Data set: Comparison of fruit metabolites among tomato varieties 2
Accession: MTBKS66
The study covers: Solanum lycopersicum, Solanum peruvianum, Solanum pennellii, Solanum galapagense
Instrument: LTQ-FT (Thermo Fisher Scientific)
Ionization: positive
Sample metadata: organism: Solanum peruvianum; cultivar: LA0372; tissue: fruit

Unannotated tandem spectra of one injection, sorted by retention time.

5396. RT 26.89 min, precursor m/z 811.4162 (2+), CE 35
736.776 [10000]; 680.248 [4543]; 737.479 [3235]; 1165.514 [1786]; 788.339 [1729]; 666.504 [1534]; 680.968 [1379]; 722.830 [1331]; 793.612 [1075]; 1222.537 [927]; 1066.511 [721]; 1164.542 [645]; 789.182 [615]; 728.126 [526]; 1166.542 [491]; 665.873 [467]; 723.539 [445]; 1065.438 [428]; 1221.487 [365]; 802.137 [328]; 994.383 [302]; 794.447 [278]; 995.365 [237]; 1223.612 [230]; 308.155 [202]; 714.046 [202]

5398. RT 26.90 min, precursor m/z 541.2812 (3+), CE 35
736.518 [10000]; 509.804 [991]; 491.304 [937]; 525.772 [438]; 497.734 [362]; 737.406 [307]; 679.824 [302]

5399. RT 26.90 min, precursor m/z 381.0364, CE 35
312.973 [10000]; 312.031 [3826]

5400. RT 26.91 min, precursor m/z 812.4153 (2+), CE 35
738.033 [10000]; 737.067 [5552]; 681.382 [3687]; 680.567 [3528]; 789.436 [2922]; 724.041 [1483]; 1167.551 [1260]; 794.383 [1131]; 667.437 [1061]; 1166.562 [1058]; 795.012 [1032]; 1165.622 [877]; 723.122 [875]; 666.674 [749]; 802.979 [645]; 1224.615 [640]; 729.063 [576]; 1067.473 [550]; 1223.549 [500]; 1222.470 [442]; 1168.592 [364]; 1066.458 [348]; 1164.581 [337]; 1068.357 [311]; 996.443 [262]; 995.462 [228]; 671.734 [219]; 1361.397 [216]

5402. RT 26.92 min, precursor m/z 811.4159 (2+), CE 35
736.736 [10000]; 680.382 [6128]; 737.368 [2778]; 788.381 [1824]; 1165.563 [1744]; 723.011 [1633]; 666.240 [1498]; 1222.563 [813]; 728.150 [801]; 1164.447 [784]; 794.041 [781]; 1066.499 [670]; 789.076 [604]; 793.371 [523]; 737.972 [509]; 667.017 [500]; 1166.599 [461]; 1065.491 [377]; 681.383 [345]; 995.456 [334]; 801.845 [333]; 994.455 [273]; 439.173 [227]; 802.473 [217]; 1067.488 [215]; 729.111 [210]; 1223.703 [209]; 1221.479 [201]

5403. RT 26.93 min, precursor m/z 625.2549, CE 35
488.148 [10000]; 607.308 [575]; 460.325 [461]; 364.208 [280]; 413.250 [239]; 462.266 [232]

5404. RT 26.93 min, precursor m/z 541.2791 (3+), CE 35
736.547 [10000]; 491.302 [966]; 509.678 [781]; 525.479 [562]; 497.744 [289]; 679.972 [250]; 482.118 [218]; 526.101 [215]

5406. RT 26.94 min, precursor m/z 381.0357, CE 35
312.990 [10000]; 311.973 [3213]

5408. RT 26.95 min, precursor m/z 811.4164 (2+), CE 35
736.782 [10000]; 680.291 [4604]; 737.488 [3120]; 788.526 [2349]; 1165.521 [2087]; 681.000 [1486]; 722.823 [1439]; 666.531 [1371]; 1164.542 [884]; 1222.533 [880]; 793.532 [851]; 1066.534 [770]; 1166.507 [592]; 728.140 [583]; 665.891 [549]; 1065.471 [513]; 802.253 [492]; 723.578 [432]; 995.466 [398]; 794.405 [364]; 1221.591 [334]; 1223.607 [289]; 994.581 [277]; 682.515 [274]; 308.176 [231]

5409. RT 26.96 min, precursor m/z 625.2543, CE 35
488.176 [10000]; 460.304 [551]; 607.297 [411]; 364.157 [295]; 462.288 [271]; 413.292 [218]

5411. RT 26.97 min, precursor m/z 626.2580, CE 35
489.198 [10000]; 488.229 [3174]; 461.197 [604]; 608.303 [445]; 365.213 [311]; 463.278 [271]

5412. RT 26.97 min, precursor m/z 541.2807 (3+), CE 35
736.262 [10000]; 736.914 [7388]; 491.300 [2365]; 509.741 [1337]; 680.098 [912]; 525.360 [695]; 497.893 [616]; 526.077 [331]; 582.712 [287]; 453.627 [267]; 626.295 [256]; 482.075 [214]

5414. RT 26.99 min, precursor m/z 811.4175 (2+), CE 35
736.942 [10000]; 680.401 [4651]; 788.499 [2119]; 1165.535 [1488]; 722.989 [1052]; 666.184 [922]; 1164.606 [801]; 1066.404 [640]; 793.643 [612]; 1222.493 [599]; 728.166 [540]; 666.955 [498]; 737.897 [453]; 1166.596 [403]; 1065.481 [394]; 802.314 [369]; 1221.491 [312]; 1223.442 [272]; 995.344 [251]; 794.502 [222]; 456.220 [214]

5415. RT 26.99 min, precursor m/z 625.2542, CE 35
488.159 [10000]; 460.261 [575]; 364.221 [403]; 462.177 [400]; 607.284 [379]; 413.262 [257]

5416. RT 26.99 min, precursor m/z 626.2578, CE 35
489.213 [10000]; 488.309 [3914]; 461.256 [576]; 608.235 [547]; 463.208 [480]; 365.201 [285]; 462.237 [261]; 364.096 [242]; 414.290 [213]; 460.227 [213]

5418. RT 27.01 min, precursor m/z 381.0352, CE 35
312.964 [10000]; 311.970 [2913]

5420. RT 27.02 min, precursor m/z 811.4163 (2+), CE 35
736.765 [10000]; 680.252 [5537]; 737.558 [4136]; 788.352 [2136]; 1165.538 [1919]; 681.076 [1746]; 666.226 [1614]; 793.683 [1313]; 722.734 [1215]; 1066.457 [1070]; 1222.501 [892]; 1164.642 [879]; 788.986 [815]; 728.012 [704]; 723.508 [597]; 1166.464 [534]; 1065.384 [508]; 802.334 [499]; 1221.506 [479]; 1223.439 [462]; 666.903 [393]; 995.478 [381]; 1067.391 [305]; 994.430 [275]; 308.237 [269]; 801.601 [234]; 439.481 [234]; 538.386 [219]

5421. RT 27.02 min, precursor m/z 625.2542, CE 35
488.172 [10000]; 462.199 [966]; 607.323 [824]; 460.285 [702]; 364.277 [562]; 413.375 [538]

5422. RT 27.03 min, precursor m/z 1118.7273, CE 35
895.296 [10000]; 893.970 [9644]; 874.860 [8799]; 859.072 [7041]; 612.400 [5024]; 956.267 [4312]; 794.196 [4307]; 920.235 [3372]; 830.724 [2148]; 728.297 [2144]; 1052.027 [1951]

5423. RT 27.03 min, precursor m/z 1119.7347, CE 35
796.308 [10000]; 681.390 [7368]; 1090.908 [7139]; 358.372 [6489]; 1087.753 [4382]; 973.524 [4324]; 1010.935 [3589]; 937.880 [2571]

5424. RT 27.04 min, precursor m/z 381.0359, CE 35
312.964 [10000]; 311.970 [3540]

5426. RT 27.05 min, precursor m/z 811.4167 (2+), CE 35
736.783 [10000]; 680.272 [5566]; 737.469 [3481]; 1165.524 [2090]; 788.319 [1565]; 680.968 [1550]; 666.234 [1265]; 722.750 [1248]; 793.697 [1006]; 1222.541 [864]; 1164.456 [773]; 1066.395 [754]; 723.467 [730]; 789.008 [667]; 1166.537 [625]; 727.977 [551]; 667.115 [493]; 1065.489 [483]; 995.351 [386]; 1221.686 [376]; 801.944 [344]; 1223.497 [331]; 308.376 [287]; 994.325 [253]; 1359.581 [222]; 794.388 [221]

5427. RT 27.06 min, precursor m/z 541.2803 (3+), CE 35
736.538 [10000]; 491.311 [1219]; 509.735 [944]; 680.100 [587]; 525.677 [570]; 497.805 [341]; 582.819 [281]

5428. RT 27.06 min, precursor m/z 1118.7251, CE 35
829.984 [10000]; 831.210 [6289]; 1099.236 [4678]; 485.357 [4280]; 987.517 [2734]; 1100.796 [2267]; 1071.051 [1804]; 544.418 [1783]

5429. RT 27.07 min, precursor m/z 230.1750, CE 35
212.159 [10000]

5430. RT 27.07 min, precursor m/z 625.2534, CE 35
488.159 [10000]; 462.211 [4019]; 607.281 [2771]; 413.283 [1497]; 460.255 [1256]; 364.140 [837]; 272.155 [779]; 381.217 [447]; 395.244 [413]; 593.314 [355]; 415.183 [263]; 325.197 [208]; 608.299 [201]

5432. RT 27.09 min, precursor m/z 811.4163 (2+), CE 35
737.058 [10000]; 680.364 [5962]; 788.496 [2769]; 736.431 [2378]; 1165.513 [2040]; 666.185 [1672]; 723.040 [1652]; 1164.473 [971]; 1222.563 [814]; 728.097 [670]; 1066.483 [630]; 1166.648 [630]; 793.820 [574]; 1223.536 [453]; 1065.453 [452]; 995.418 [433]; 1221.693 [431]; 737.879 [417]; 802.162 [417]; 666.994 [410]; 681.415 [308]; 794.452 [302]; 793.193 [276]; 1067.486 [237]; 456.297 [216]

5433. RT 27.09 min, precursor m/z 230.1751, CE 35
212.169 [10000]

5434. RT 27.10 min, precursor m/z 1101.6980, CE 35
666.307 [10000]; 665.300 [6279]; 1084.489 [3970]; 647.251 [2639]; 486.281 [2301]; 648.310 [2153]; 1044.523 [1812]; 485.340 [1367]; 893.276 [1127]; 892.354 [937]; 608.383 [775]; 607.305 [750]; 989.591 [688]; 1074.542 [585]; 971.055 [560]; 339.316 [551]; 487.295 [437]; 599.302 [414]; 891.582 [403]; 536.226 [373]; 504.136 [370]; 514.050 [362]; 875.542 [336]; 817.101 [333]; 515.345 [307]; 834.759 [301]; 860.477 [292]; 1043.358 [291]

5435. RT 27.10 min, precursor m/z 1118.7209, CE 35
1102.293 [10000]; 956.227 [5776]; 486.427 [5371]; 1075.537 [4177]; 996.079 [2585]; 858.878 [2185]; 1046.189 [1599]; 776.121 [1261]

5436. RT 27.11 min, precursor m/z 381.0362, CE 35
312.981 [10000]; 311.960 [3245]

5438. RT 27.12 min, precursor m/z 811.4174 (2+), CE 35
737.047 [10000]; 680.412 [5815]; 736.432 [2013]; 1165.500 [1486]; 788.329 [1472]; 722.847 [1227]; 666.173 [1110]; 793.655 [866]; 788.988 [814]; 728.069 [705]; 1164.427 [679]; 1066.420 [659]; 1166.488 [653]; 667.094 [635]; 1222.466 [603]; 1221.708 [521]; 737.893 [481]; 1065.495 [400]; 995.505 [376]; 681.585 [288]; 994.442 [284]; 1067.507 [273]; 723.692 [268]; 671.476 [226]; 802.078 [217]; 308.234 [212]

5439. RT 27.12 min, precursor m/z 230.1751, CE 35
212.185 [10000]

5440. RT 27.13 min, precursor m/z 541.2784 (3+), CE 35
736.552 [10000]; 491.354 [1412]; 509.703 [767]; 525.813 [585]; 680.123 [438]; 497.983 [372]; 737.410 [334]; 482.127 [287]; 582.869 [233]

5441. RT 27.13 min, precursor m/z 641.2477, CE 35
623.088 [10000]; 429.253 [1307]; 613.354 [798]; 448.130 [446]; 609.252 [383]; 397.233 [251]

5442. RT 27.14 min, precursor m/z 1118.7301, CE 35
794.383 [10000]; 956.130 [4922]; 836.285 [3486]; 909.405 [2949]; 447.268 [2368]; 666.255 [2013]; 776.068 [1985]

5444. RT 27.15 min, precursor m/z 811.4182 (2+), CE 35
736.758 [10000]; 680.407 [6362]; 737.473 [4224]; 1165.573 [2092]; 788.583 [1847]; 722.785 [1226]; 666.187 [1204]; 793.552 [1053]; 1066.471 [885]; 1222.548 [873]; 1164.476 [782]; 802.105 [605]; 666.895 [592]; 728.122 [570]; 1166.552 [513]; 723.620 [490]; 1065.510 [445]; 1221.541 [431]; 308.266 [332]; 1223.403 [322]; 995.483 [314]; 994.468 [258]; 794.639 [249]; 789.577 [218]; 439.349 [204]

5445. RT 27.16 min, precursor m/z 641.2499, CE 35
623.106 [10000]; 429.217 [1288]; 613.320 [831]; 448.312 [299]; 460.107 [289]; 397.225 [288]; 597.149 [253]; 609.361 [248]

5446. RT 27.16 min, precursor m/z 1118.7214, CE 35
974.136 [10000]; 368.194 [8228]; 642.031 [4993]; 1064.180 [4822]

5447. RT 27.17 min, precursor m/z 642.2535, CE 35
624.184 [10000]; 430.249 [513]; 429.253 [255]; 610.266 [240]; 613.883 [225]

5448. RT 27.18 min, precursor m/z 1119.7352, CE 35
1012.033 [10000]; 957.507 [9766]; 955.439 [8447]; 921.054 [7163]; 1059.310 [5132]; 682.827 [4419]; 1101.511 [3804]; 762.430 [3586]; 349.304 [2174]; 612.456 [1473]

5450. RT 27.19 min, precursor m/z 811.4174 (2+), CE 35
736.799 [10000]; 680.257 [6250]; 737.555 [4231]; 788.534 [3223]; 1165.533 [2148]; 681.043 [1908]; 793.705 [1699]; 722.960 [1602]; 666.321 [1346]; 1164.574 [986]; 1066.498 [920]; 1222.547 [846]; 1166.520 [830]; 1065.471 [526]; 667.167 [475]; 995.513 [452]; 1221.538 [398]; 439.235 [305]; 794.798 [283]; 801.779 [274]; 802.472 [261]; 1223.492 [240]; 728.589 [239]; 308.195 [228]; 780.482 [220]

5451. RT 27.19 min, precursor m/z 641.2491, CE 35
623.127 [10000]; 613.300 [1002]; 429.288 [996]; 397.200 [349]; 448.286 [333]; 609.445 [305]; 460.243 [253]

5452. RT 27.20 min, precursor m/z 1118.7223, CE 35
1100.354 [10000]; 1096.609 [8828]; 1031.867 [6602]; 900.669 [5713]; 794.898 [4443]; 1068.747 [3616]; 920.285 [2167]

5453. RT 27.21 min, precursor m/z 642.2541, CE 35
624.138 [10000]; 614.230 [796]; 430.263 [609]; 429.327 [450]; 398.388 [238]; 610.323 [210]

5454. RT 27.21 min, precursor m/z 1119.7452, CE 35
909.357 [10000]; 957.190 [8032]; 829.550 [6421]; 587.957 [4614]; 1009.112 [3879]; 850.687 [3499]; 853.591 [3184]; 794.226 [2754]; 859.469 [2056]; 725.927 [1059]

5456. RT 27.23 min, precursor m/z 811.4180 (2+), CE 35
736.896 [10000]; 680.223 [4485]; 788.518 [2001]; 1165.594 [1639]; 680.996 [1257]; 723.021 [1237]; 666.189 [1149]; 793.597 [1068]; 1164.591 [781]; 1222.551 [620]; 737.876 [573]; 728.232 [568]; 801.973 [510]; 1066.473 [505]; 995.542 [503]; 666.881 [350]; 1166.513 [302]; 1065.468 [289]; 1223.580 [270]; 1221.606 [266]; 308.216 [217]; 794.422 [210]

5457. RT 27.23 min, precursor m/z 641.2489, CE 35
623.112 [10000]; 429.286 [1270]; 613.227 [1145]; 609.313 [450]; 448.254 [391]; 397.325 [352]; 597.233 [302]

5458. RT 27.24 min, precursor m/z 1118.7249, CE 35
907.312 [10000]; 1034.034 [7085]; 794.635 [6240]; 791.050 [5977]; 1100.738 [4431]; 625.485 [3125]; 805.095 [2710]; 696.167 [2469]; 458.512 [2316]; 816.441 [2275]; 345.197 [1002]; 956.313 [983]

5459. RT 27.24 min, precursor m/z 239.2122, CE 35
221.211 [10000]; 169.087 [7720]; 228.014 [4294]; 203.138 [2878]; 161.197 [2286]; 154.164 [2050]; 177.222 [1989]; 179.104 [1975]; 155.090 [1777]; 167.092 [1705]; 223.153 [1586]; 181.129 [1571]; 222.252 [1404]; 204.038 [1361]; 159.073 [1326]; 166.188 [1199]; 163.103 [1193]; 194.943 [1091]; 195.872 [952]; 197.134 [927]; 168.156 [575]; 218.938 [475]; 149.107 [405]

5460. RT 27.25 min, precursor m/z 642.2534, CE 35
624.193 [10000]; 614.291 [1705]; 430.217 [1148]; 610.216 [828]; 598.034 [498]; 429.340 [476]; 449.290 [401]; 606.383 [308]; 488.301 [297]; 467.119 [260]; 556.256 [227]; 355.026 [216]
